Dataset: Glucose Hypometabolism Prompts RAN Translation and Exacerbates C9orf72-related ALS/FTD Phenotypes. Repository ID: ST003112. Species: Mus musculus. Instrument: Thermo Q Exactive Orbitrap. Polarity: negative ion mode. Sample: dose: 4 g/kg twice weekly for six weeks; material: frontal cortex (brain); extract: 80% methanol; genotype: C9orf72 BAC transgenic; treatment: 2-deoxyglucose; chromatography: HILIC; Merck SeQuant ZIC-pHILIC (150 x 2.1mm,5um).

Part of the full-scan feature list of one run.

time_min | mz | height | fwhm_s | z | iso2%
0.11 | 89.024 | 1.4e6 | 7 | - | -
0.18 | 155.002 | 8.6e5 | 22 | - | -
0.54 | 94.980 | 4.4e5 | 8 | - | -
0.59 | 155.002 | 8.1e5 | 11 | - | -
0.70 | 155.002 | 8.2e5 | 16 | - | -
0.70 | 94.980 | 4.6e5 | 31 | - | -
0.89 | 88.004 | 5.1e5 | 21 | - | -
0.95 | 89.024 | 1.2e6 | 5 | - | -
1.00 | 155.002 | 7.8e5 | 11 | - | -
1.07 | 89.024 | 1.2e6 | 10 | - | -
1.30 | 88.004 | 5.0e5 | 11 | - | -
1.34 | 155.002 | 8.0e5 | 7 | - | -
1.57 | 89.024 | 1.0e6 | 7 | - | -
1.82 | 155.002 | 7.3e5 | 9 | - | -
1.84 | 89.024 | 1.0e6 | 11 | - | -
1.86 | 88.004 | 4.7e5 | 15 | - | -
1.93 | 155.002 | 7.8e5 | 13 | - | -
1.97 | 88.004 | 5.2e5 | 23 | - | -
2.14 | 168.989 | 1.3e6 | 8 | 1 | -
2.14 | 212.979 | 1.0e6 | 6 | 1 | -
2.14 | 239.129 | 4.9e5 | 10 | 1 | -
2.23 | 293.176 | 5.0e5 | 12 | 1 | 3
2.34 | 89.024 | 1.0e6 | 9 | - | -
2.51 | 155.002 | 7.3e5 | 15 | - | -
2.58 | 89.024 | 9.8e5 | 8 | - | -
2.78 | 155.002 | 7.2e5 | 20 | - | -
2.78 | 213.026 | 3.6e5 | 8 | 1 | 8
2.82 | 138.019 | 4.7e5 | 12 | 1 | -
2.82 | 143.108 | 4.6e5 | 14 | 1 | -
2.89 | 171.102 | 9.2e5 | 6 | 1 | -
2.89 | 242.176 | 7.3e5 | 6 | 1 | -
2.91 | 514.284 | 1.2e7 | 9 | 1 | 4
2.91 | 170.833 | 3.8e5 | 21 | 1 | 60
3.10 | 89.024 | 1.1e6 | 19 | - | -
3.12 | 211.010 | 2.3e6 | 17 | 1 | 9
3.15 | 155.001 | 7.6e5 | 6 | - | -
3.15 | 174.986 | 6.3e5 | 6 | - | -
3.19 | 112.985 | 9.8e7 | 6 | - | -
3.23 | 112.981 | 8.2e5 | 5 | - | -
3.23 | 114.989 | 6.1e5 | 10 | - | -
3.25 | 155.001 | 7.6e5 | 14 | - | -
3.25 | 113.017 | 5.6e5 | 18 | - | -
3.27 | 112.953 | 5.8e5 | 8 | - | -
3.29 | 194.988 | 4.3e5 | 16 | - | -
3.31 | 112.985 | 1.4e8 | 15 | 1 | -
3.31 | 226.978 | 4.4e6 | 13 | 1 | 1
3.31 | 89.024 | 1.1e6 | 5 | - | -
3.31 | 174.986 | 8.4e5 | 23 | 1 | -
3.31 | 248.960 | 4.7e5 | 10 | 1 | -
3.33 | 117.019 | 4.2e5 | 11 | - | -
3.50 | 117.019 | 4.2e5 | 5 | - | -
3.52 | 89.024 | 1.1e6 | 14 | - | -
3.52 | 155.001 | 7.8e5 | 9 | - | -
3.57 | 88.004 | 5.1e5 | 83 | - | -
3.70 | 137.024 | 7.0e5 | 17 | 1 | -
3.79 | 89.024 | 9.1e5 | 9 | - | -
3.86 | 89.024 | 9.7e5 | 15 | - | -
3.90 | 155.002 | 7.2e5 | 16 | - | -
4.11 | 131.071 | 8.8e5 | 19 | 1 | -
4.20 | 89.024 | 9.1e5 | 9 | - | -
4.22 | 88.004 | 4.8e5 | 34 | - | -
4.33 | 155.002 | 7.3e5 | 16 | - | -
4.60 | 89.024 | 9.8e5 | 8 | - | -
4.60 | 88.004 | 5.0e5 | 25 | - | -
4.64 | 111.020 | 6.8e6 | 15 | 1 | -
4.64 | 155.002 | 7.5e5 | 20 | - | -
4.71 | 205.071 | 9.3e5 | 14 | 1 | 1
4.75 | 89.024 | 9.2e5 | 5 | - | -
4.75 | 155.002 | 7.3e5 | 5 | - | -
4.80 | 233.103 | 4.1e6 | 14 | 1 | 1
4.82 | 89.024 | 9.5e5 | 5 | - | -
4.97 | 88.004 | 4.9e5 | 19 | - | -
5.03 | 155.002 | 8.3e5 | 21 | - | -
5.11 | 89.024 | 1.1e6 | 16 | - | -
5.13 | 111.020 | 3.7e5 | 15 | - | -
5.15 | 112.985 | 1.3e6 | 10 | - | -
5.17 | 326.126 | 4.3e5 | 17 | - | -
5.19 | 190.054 | 2.4e6 | 14 | 1 | 5
5.19 | 89.024 | 1.2e6 | 7 | - | -
5.19 | 155.001 | 8.7e5 | 7 | - | -
5.19 | 348.092 | 6.3e5 | 20 | 1 | -
5.19 | 135.044 | 4.2e5 | 20 | 1 | -
5.21 | 326.110 | 7.0e7 | 18 | 1 | 2
5.21 | 266.089 | 1.3e7 | 18 | 1 | 1
5.21 | 533.186 | 2.3e6 | 15 | 1 | 4
5.21 | 135.050 | 1.4e6 | 18 | 1 | -
5.21 | 457.151 | 4.7e5 | 13 | - | -
5.23 | 134.047 | 2.4e7 | 19 | 1 | -
5.23 | 302.066 | 8.2e6 | 18 | 1 | 31
5.23 | 541.171 | 5.1e6 | 20 | 1 | -
5.23 | 329.085 | 2.3e6 | 22 | 1 | 2
5.23 | 540.175 | 1.2e6 | 20 | - | -
5.23 | 112.051 | 4.3e5 | 7 | - | -
5.23 | 637.159 | 3.7e5 | 20 | 1 | -
5.29 | 88.004 | 5.6e5 | 20 | - | -
5.31 | 117.056 | 1.3e6 | 12 | 1 | -
5.56 | 89.024 | 1.0e6 | 8 | - | -
5.56 | 155.002 | 8.9e5 | 20 | - | -
5.63 | 112.051 | 3.7e6 | 14 | 1 | -
5.69 | 89.024 | 1.0e6 | 10 | - | -
5.69 | 88.004 | 4.4e5 | 8 | - | -
5.76 | 155.002 | 9.0e5 | 16 | - | -
5.89 | 89.024 | 1.2e6 | 15 | - | -
5.89 | 111.020 | 9.6e5 | 19 | 1 | -
5.91 | 155.002 | 9.9e5 | 5 | - | -
5.93 | 243.062 | 1.2e7 | 15 | 1 | 1
5.93 | 279.039 | 4.3e6 | 13 | 1 | 31
5.93 | 303.083 | 3.3e6 | 15 | 1 | 2
5.93 | 306.058 | 2.2e6 | 15 | 1 | 2
5.93 | 325.065 | 5.1e5 | 15 | 1 | -
5.93 | 487.131 | 4.6e5 | 10 | 1 | 4
5.93 | 495.117 | 3.7e5 | 11 | 1 | -
5.99 | 155.001 | 9.9e5 | 5 | - | -
6.03 | 133.992 | 6.1e5 | 14 | 1 | 5
6.06 | 267.048 | 1.5e6 | 14 | 1 | 9
6.06 | 303.024 | 7.2e5 | 14 | 1 | 41
6.08 | 151.061 | 9.5e5 | 15 | 1 | -
6.08 | 137.035 | 5.0e5 | 13 | 1 | -
6.12 | 330.043 | 4.7e5 | 14 | - | -
6.20 | 155.002 | 1.2e6 | 13 | - | -
6.22 | 89.024 | 1.2e6 | 22 | - | -
6.25 | 135.031 | 2.3e7 | 14 | 1 | -
6.25 | 293.051 | 1.4e6 | 13 | 1 | -
6.27 | 102.019 | 6.6e5 | 13 | 1 | -
6.29 | 217.034 | 5.6e5 | 20 | 1 | -
6.33 | 96.970 | 7.9e5 | 15 | - | -
6.35 | 208.986 | 1.1e6 | 14 | 1 | 33
6.35 | 172.958 | 5.7e5 | 13 | - | -
6.55 | 115.040 | 4.9e5 | 41 | 1 | -
6.57 | 89.024 | 1.3e6 | 14 | - | -
6.59 | 164.071 | 6.0e6 | 14 | 1 | -
6.63 | 164.986 | 1.4e6 | 13 | 1 | 5
6.63 | 103.040 | 5.9e5 | 13 | 1 | -
6.63 | 149.057 | 3.7e5 | 10 | 1 | -
6.65 | 191.078 | 3.9e5 | 12 | 1 | -
6.67 | 368.168 | 5.7e5 | 10 | 1 | -
6.70 | 296.617 | 1.5e6 | 14 | 2 | -
6.70 | 594.241 | 4.8e5 | 14 | 1 | 10
6.74 | 143.057 | 5.1e5 | 6 | 1 | -
6.76 | 263.111 | 5.7e6 | 12 | 1 | 1
6.76 | 239.066 | 3.7e6 | 14 | 1 | 31
6.76 | 266.085 | 1.9e6 | 12 | 1 | 1
6.76 | 203.090 | 1.7e6 | 12 | 1 | -
6.80 | 130.087 | 1.0e7 | 12 | 1 | -
6.80 | 334.184 | 3.9e5 | 10 | 1 | -
6.82 | 89.024 | 1.5e6 | 17 | - | -
6.82 | 87.009 | 6.5e5 | 9 | 1 | -
6.82 | 117.019 | 5.2e5 | 109 | - | -
6.90 | 189.034 | 7.0e5 | 15 | - | -
6.92 | 226.996 | 9.3e5 | 28 | 1 | 31
6.92 | 254.015 | 5.4e5 | 22 | 1 | -
6.92 | 471.170 | 4.4e5 | 11 | 1 | -
6.96 | 132.012 | 1.5e6 | 12 | 1 | 5
6.96 | 118.918 | 6.7e5 | 15 | - | -
6.96 | 330.069 | 3.9e5 | 10 | 1 | -
6.98 | 155.002 | 1.6e6 | 47 | - | -
7.00 | 110.976 | 3.7e6 | 11 | 1 | 5
7.00 | 535.154 | 1.2e6 | 11 | 1 | 5
7.00 | 410.130 | 4.0e5 | 12 | 1 | -
7.02 | 267.073 | 2.5e7 | 16 | 1 | 1
7.02 | 303.050 | 8.9e5 | 11 | 1 | 34
7.02 | 486.184 | 7.5e5 | 7 | 1 | -
7.02 | 349.076 | 6.3e5 | 18 | 1 | -
7.02 | 392.120 | 4.1e5 | 13 | 1 | -
7.02 | 437.214 | 3.8e5 | 7 | 1 | -
7.06 | 71.025 | 3.5e6 | 6 | - | -
7.06 | 322.077 | 8.9e5 | 10 | 1 | 3
7.06 | 309.112 | 5.2e5 | 12 | 1 | 6
7.08 | 218.103 | 3.1e7 | 11 | 1 | 1
7.08 | 399.138 | 5.0e6 | 10 | 1 | 2
7.08 | 71.025 | 4.6e6 | 7 | - | -
7.08 | 350.168 | 1.7e6 | 10 | 1 | 2
7.10 | 191.069 | 5.7e5 | 7 | - | -
7.12 | 167.034 | 1.9e6 | 16 | 1 | 32
7.12 | 192.075 | 1.2e6 | 13 | 1 | -
7.14 | 191.078 | 8.9e7 | 13 | 1 | 1
7.14 | 131.057 | 2.0e7 | 13 | 1 | -
7.14 | 71.025 | 6.2e6 | 5 | 1 | -
7.16 | 117.019 | 6.7e5 | 133 | - | -
7.16 | 147.030 | 5.5e5 | 19 | 1 | -
7.16 | 148.073 | 4.0e5 | 12 | - | -
7.18 | 71.025 | 4.8e6 | 5 | 1 | -
7.18 | 130.051 | 5.2e5 | 6 | 1 | -
7.18 | 191.071 | 4.4e5 | 7 | - | -
7.22 | 292.126 | 6.7e5 | 10 | 1 | -
7.22 | 160.061 | 6.2e5 | 10 | 1 | -
7.22 | 112.051 | 5.4e5 | 135 | 1 | -
7.24 | 128.035 | 4.0e6 | 268 | - | -
7.26 | 89.024 | 1.6e6 | 14 | - | -
7.26 | 130.051 | 7.9e5 | 10 | - | -
7.30 | 129.019 | 2.2e6 | 45 | - | -
7.30 | 233.030 | 1.8e6 | 40 | 1 | -
7.30 | 197.044 | 1.2e6 | 10 | 1 | 31
7.30 | 147.030 | 6.7e5 | 54 | - | -
7.32 | 173.009 | 2.4e6 | 36 | 1 | 1
7.32 | 221.089 | 1.5e6 | 11 | 1 | -
7.32 | 142.998 | 8.3e5 | 21 | 1 | -
7.32 | 190.036 | 7.9e5 | 36 | 1 | -
7.32 | 99.009 | 6.8e5 | 40 | 1 | -
7.32 | 112.988 | 5.8e5 | 36 | - | -
7.32 | 347.025 | 3.9e5 | 19 | 1 | -
7.34 | 311.099 | 8.2e5 | 16 | 1 | 34
7.34 | 208.986 | 6.4e5 | 27 | 1 | 31
7.34 | 111.009 | 6.2e5 | 38 | 1 | -
7.39 | 88.004 | 5.4e5 | 159 | - | -
7.41 | 335.143 | 2.3e6 | 16 | 1 | 1
7.41 | 275.122 | 7.6e5 | 16 | 1 | -
7.43 | 166.018 | 4.1e6 | 13 | 1 | 4
7.51 | 226.996 | 3.8e6 | 24 | 1 | 31
7.51 | 254.015 | 2.2e6 | 24 | 1 | 2
7.51 | 242.078 | 8.3e5 | 13 | 1 | -
7.51 | 236.004 | 5.5e5 | 27 | 1 | -
7.53 | 203.082 | 9.0e5 | 14 | - | -
7.55 | 165.077 | 1.9e6 | 13 | 1 | -
7.55 | 181.050 | 1.1e6 | 13 | 1 | -
7.58 | 148.044 | 3.2e6 | 13 | 1 | 4
7.60 | 103.040 | 2.0e6 | 14 | 1 | 1
7.60 | 172.958 | 4.3e5 | 21 | - | -
7.70 | 155.002 | 2.1e6 | 45 | - | -
7.74 | 239.066 | 2.7e6 | 16 | 1 | 30
7.74 | 266.085 | 2.6e6 | 13 | 1 | 1
7.74 | 160.061 | 1.2e6 | 10 | 1 | -
7.74 | 345.113 | 3.9e5 | 21 | - | -
7.74 | 364.158 | 3.7e5 | 8 | 1 | -
7.76 | 103.040 | 1.1e6 | 10 | - | -
7.78 | 407.186 | 1.4e6 | 12 | 1 | -
7.78 | 71.025 | 6.3e5 | 8 | - | -
7.80 | 263.111 | 4.2e7 | 12 | 1 | 1
7.80 | 203.090 | 1.4e7 | 13 | 1 | 1
7.80 | 143.057 | 1.1e7 | 13 | 1 | 1
7.80 | 131.057 | 4.6e6 | 13 | 1 | -
7.80 | 467.207 | 1.9e6 | 12 | 1 | 2
7.80 | 264.108 | 7.4e5 | 13 | - | -
7.80 | 90.028 | 6.9e5 | 4 | - | -
7.80 | 347.154 | 4.4e5 | 16 | 1 | -
7.82 | 407.175 | 4.5e5 | 18 | 1 | -
7.86 | 89.024 | 9.8e7 | 5 | - | -
7.86 | 155.002 | 2.1e6 | 22 | - | -
7.86 | 130.087 | 7.3e5 | 20 | - | -
7.88 | 293.121 | 5.6e6 | 11 | 1 | 1
7.92 | 89.024 | 3.0e8 | 10 | - | -
7.92 | 128.035 | 2.8e6 | 7 | - | -
7.92 | 287.989 | 5.4e5 | 19 | - | -
7.94 | 215.010 | 9.5e5 | 8 | 1 | -
7.94 | 201.038 | 4.1e5 | 8 | - | -
7.96 | 89.022 | 2.1e6 | 12 | - | -
7.96 | 288.986 | 1.9e6 | 19 | - | -
7.96 | 89.003 | 1.4e6 | 10 | 1 | -
7.96 | 221.012 | 1.2e6 | 13 | 1 | 3
7.96 | 171.027 | 1.1e6 | 14 | - | -
7.96 | 270.975 | 9.1e5 | 20 | - | -
7.96 | 247.013 | 4.0e5 | 12 | 1 | -
7.98 | 187.042 | 5.4e7 | 13 | 1 | 1
7.98 | 186.045 | 1.4e7 | 12 | 1 | 26
7.98 | 89.027 | 2.1e6 | 13 | 1 | 106
7.98 | 179.056 | 1.2e6 | 11 | 1 | -
7.98 | 115.021 | 5.8e5 | 13 | - | -
8.00 | 90.027 | 1.1e7 | 14 | 1 | 1
8.00 | 128.035 | 2.5e6 | 6 | - | -
8.02 | 89.024 | 2.9e8 | 12 | 1 | 1
8.02 | 87.009 | 7.7e5 | 76 | - | -
8.04 | 119.035 | 5.1e6 | 6 | - | -
8.06 | 89.045 | 5.8e5 | 7 | - | -
8.10 | 116.071 | 4.5e6 | 12 | 1 | -
8.10 | 101.024 | 5.6e5 | 171 | 1 | -
8.12 | 365.153 | 4.4e5 | 13 | 1 | -
8.12 | 310.053 | 3.7e5 | 12 | 1 | -
8.14 | 282.084 | 1.1e6 | 14 | 1 | -
8.14 | 175.024 | 9.9e5 | 14 | 1 | -
8.14 | 89.047 | 6.4e5 | 12 | - | -
8.14 | 247.057 | 4.7e5 | 12 | 1 | -
8.16 | 335.143 | 6.1e6 | 12 | 1 | 1
8.16 | 311.098 | 5.7e5 | 13 | 1 | 35
8.16 | 338.117 | 5.1e5 | 11 | 1 | -
8.16 | 142.998 | 4.2e5 | 6 | - | -
8.18 | 114.056 | 2.9e6 | 12 | 1 | -
8.18 | 275.122 | 1.5e6 | 12 | 1 | -
8.18 | 215.089 | 7.4e5 | 12 | 1 | -
8.18 | 140.968 | 5.5e5 | 6 | - | -
8.20 | 155.001 | 2.0e6 | 6 | - | -
8.20 | 101.024 | 5.6e5 | 6 | - | -
8.22 | 116.035 | 3.7e5 | 173 | - | -
8.24 | 89.024 | 8.1e7 | 4 | - | -
8.24 | 226.996 | 1.6e6 | 30 | - | -
8.24 | 156.963 | 6.4e5 | 13 | - | -
8.24 | 140.968 | 5.7e5 | 7 | - | -
8.24 | 228.993 | 5.4e5 | 31 | 1 | -
8.26 | 217.083 | 7.3e5 | 10 | 1 | -
8.26 | 142.998 | 4.9e5 | 6 | - | -
8.28 | 151.061 | 9.3e5 | 12 | 1 | -
8.30 | 89.024 | 6.1e7 | 7 | - | -
8.30 | 130.087 | 7.0e5 | 124 | - | -
8.30 | 112.986 | 6.8e5 | 13 | 1 | -
8.30 | 174.040 | 5.0e5 | 6 | - | -
8.30 | 124.007 | 3.7e5 | 5 | - | -
8.32 | 141.017 | 4.3e6 | 381 | 1 | -
8.32 | 217.003 | 1.8e6 | 183 | - | -
8.32 | 222.134 | 1.6e6 | 16 | 1 | -
8.34 | 152.002 | 1.9e6 | 12 | 1 | 5
8.36 | 151.026 | 2.2e7 | 13 | 1 | 1
8.36 | 280.068 | 1.7e6 | 10 | 1 | -
8.36 | 142.998 | 7.6e5 | 10 | 1 | -
8.38 | 320.062 | 3.2e6 | 11 | 1 | 3
8.38 | 302.051 | 2.0e6 | 10 | - | -
8.40 | 128.035 | 2.4e7 | 12 | 1 | 1
8.40 | 201.025 | 4.1e5 | 181 | 1 | -
8.42 | 352.124 | 1.2e6 | 11 | 1 | 3
8.42 | 302.000 | 4.2e5 | 12 | - | -
8.46 | 407.175 | 7.7e5 | 12 | 1 | -
8.46 | 101.024 | 6.0e5 | 21 | - | -
8.46 | 88.004 | 5.3e5 | 12 | - | -
8.48 | 89.024 | 3.5e7 | 5 | - | -
8.48 | 155.001 | 2.2e6 | 38 | - | -
8.48 | 214.022 | 8.2e5 | 12 | 1 | -
8.50 | 155.009 | 8.0e5 | 9 | 1 | 3
8.52 | 254.015 | 7.0e6 | 10 | 1 | 2
8.52 | 111.020 | 5.5e5 | 18 | 1 | -
8.52 | 235.953 | 4.4e5 | 9 | - | -
8.54 | 236.004 | 2.1e6 | 22 | 1 | -
8.54 | 286.078 | 1.4e6 | 12 | 1 | 3
8.54 | 220.119 | 1.0e6 | 10 | 1 | -
8.54 | 253.031 | 3.7e5 | 21 | 1 | -
8.54 | 146.082 | 3.7e5 | 10 | 1 | -
8.57 | 283.078 | 7.4e5 | 14 | 1 | -
8.59 | 89.024 | 2.7e7 | 5 | - | -
8.61 | 222.134 | 4.5e6 | 7 | 1 | 1
8.61 | 223.082 | 1.1e6 | 15 | 1 | -
8.61 | 142.998 | 5.6e5 | 25 | - | -
8.63 | 208.119 | 1.6e6 | 7 | 1 | -
8.63 | 187.072 | 7.3e5 | 10 | 1 | -
8.71 | 89.024 | 2.1e7 | 12 | - | -
8.71 | 202.987 | 5.0e5 | 17 | 1 | -
8.71 | 235.953 | 4.3e5 | 16 | - | -
8.73 | 127.001 | 1.0e6 | 20 | 1 | -
8.73 | 105.019 | 1.0e6 | 24 | 1 | -
8.73 | 91.003 | 7.4e5 | 12 | 1 | -
8.73 | 112.985 | 6.9e5 | 106 | - | -
8.75 | 180.066 | 2.9e6 | 14 | 1 | -
8.81 | 146.046 | 1.5e6 | 11 | 1 | -
8.81 | 208.986 | 3.7e5 | 19 | 1 | 32
8.88 | 226.996 | 2.1e6 | 19 | 1 | 33
8.90 | 89.024 | 1.6e7 | 6 | - | -
8.90 | 200.067 | 4.5e5 | 10 | 1 | -
8.92 | 203.019 | 4.3e5 | 14 | 1 | -
8.94 | 185.022 | 7.7e6 | 9 | 1 | 1
8.94 | 377.049 | 1.9e6 | 9 | 1 | 3
8.96 | 358.987 | 7.2e5 | 9 | 1 | 5
9.00 | 189.040 | 1.0e6 | 11 | 1 | -
9.04 | 89.024 | 1.5e7 | 24 | - | -
9.06 | 124.991 | 1.5e7 | 11 | 1 | 5
9.06 | 317.018 | 1.4e6 | 11 | 1 | 4
9.06 | 298.956 | 9.9e5 | 11 | - | -
9.11 | 181.072 | 1.1e6 | 14 | 1 | -
9.11 | 157.036 | 4.7e5 | 16 | 1 | -
9.11 | 354.704 | 4.1e5 | 24 | 1 | 62
9.15 | 352.707 | 4.8e5 | 23 | - | -
9.19 | 215.837 | 5.0e5 | 30 | - | -
9.19 | 308.984 | 4.8e5 | 13 | - | -
9.19 | 75.009 | 4.5e5 | 63 | - | -
9.25 | 126.905 | 4.2e7 | 20 | - | -
9.25 | 318.932 | 8.5e6 | 21 | 1 | 2
9.25 | 444.643 | 2.8e6 | 16 | - | -
9.25 | 300.921 | 1.5e6 | 21 | 1 | 2
9.25 | 446.639 | 1.5e6 | 15 | 1 | 63
9.25 | 378.847 | 9.3e5 | 18 | 1 | 10
9.25 | 316.739 | 6.1e5 | 20 | - | -
9.30 | 300.870 | 2.7e6 | 19 | - | -
9.30 | 188.905 | 2.5e6 | 15 | 1 | -
9.30 | 88.004 | 5.4e5 | 31 | - | -
9.34 | 366.989 | 5.2e5 | 15 | 1 | -
9.38 | 89.024 | 8.8e6 | 5 | - | -
9.42 | 89.024 | 1.1e7 | 10 | - | -
9.42 | 172.958 | 1.7e6 | 21 | - | -
9.42 | 232.979 | 4.8e5 | 41 | - | -
9.44 | 152.996 | 1.8e6 | 10 | 1 | -
9.44 | 345.022 | 3.6e5 | 9 | 1 | -
9.48 | 88.040 | 1.7e6 | 4 | - | -
9.48 | 254.015 | 1.3e6 | 9 | 1 | 2
9.48 | 239.077 | 4.9e5 | 21 | 1 | -
9.48 | 215.033 | 4.0e5 | 11 | 1 | -
9.50 | 179.056 | 1.1e6 | 19 | 1 | -
9.54 | 316.116 | 5.2e6 | 12 | 1 | 2
9.54 | 242.080 | 9.2e5 | 12 | 1 | -
9.54 | 239.115 | 5.0e5 | 12 | 1 | -
9.54 | 252.066 | 4.2e5 | 13 | 1 | -
9.56 | 89.024 | 1.0e7 | 23 | - | -
9.56 | 119.035 | 6.0e6 | 85 | - | -
9.56 | 181.029 | 7.4e5 | 13 | 1 | 5
9.58 | 132.030 | 1.1e6 | 10 | 1 | -
9.58 | 130.051 | 5.0e5 | 13 | - | -
9.60 | 387.165 | 1.7e6 | 10 | 1 | 2
9.62 | 89.044 | 9.2e5 | 5 | - | -
9.62 | 149.045 | 5.7e5 | 16 | - | -
9.66 | 130.062 | 5.8e7 | 12 | 1 | -
9.66 | 261.131 | 4.1e6 | 10 | 1 | 1
9.66 | 131.065 | 2.7e6 | 12 | 1 | -
9.66 | 392.201 | 1.5e6 | 10 | 1 | 2
9.66 | 283.113 | 1.1e6 | 23 | 1 | -
9.66 | 212.065 | 7.3e5 | 19 | 1 | -
9.66 | 310.125 | 6.6e5 | 18 | 1 | -
